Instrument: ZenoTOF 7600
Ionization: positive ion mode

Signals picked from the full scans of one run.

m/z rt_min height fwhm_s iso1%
1146.759 4.21 2.1e5 4 -
1064.990 4.21 2.1e5 3 78
1076.708 4.21 2.1e5 4 -
1370.355 4.21 2.0e5 5 -
1159.301 4.21 1.9e5 4 8
1355.805 4.21 1.9e5 9 4
1506.790 4.21 1.8e5 4 137
1369.991 4.21 1.7e5 5 -
1076.780 4.21 1.7e5 5 -
1370.446 4.21 1.7e5 8 -
1255.743 4.21 1.7e5 4 211
1490.485 4.21 1.6e5 5 245
1369.901 4.21 1.6e5 4 21
1355.078 4.21 1.6e5 4 -
1507.492 4.21 1.6e5 9 -
1655.984 4.21 1.6e5 5 249
1076.636 4.21 1.5e5 4 -
1242.155 4.21 1.5e5 4 355
1076.923 4.21 1.5e5 8 -
1243.073 4.21 1.4e5 9 8
1674.100 4.21 1.4e5 4 203
1159.917 4.21 1.4e5 9 -
1370.537 4.21 1.4e5 8 4
1355.897 4.21 1.4e5 8 6
1159.224 4.21 1.3e5 4 -
1064.919 4.21 1.3e5 4 167
1146.681 4.21 1.3e5 4 -
1076.566 4.21 1.2e5 4 95
1506.689 4.21 1.1e5 4 231
1507.592 4.21 1.1e5 9 4
1076.495 4.21 1.0e5 4 125
1490.386 4.21 9.7e4 4 145
1673.990 4.21 9.6e4 4 286
1370.629 4.21 9.5e4 8 -
1354.988 4.21 9.2e4 4 103
1655.872 4.21 9.0e4 5 403
1369.809 4.21 9.0e4 4 52
1255.660 4.21 8.9e4 4 78
1159.995 4.21 8.7e4 9 -
994.190 4.21 7.6e4 3 -
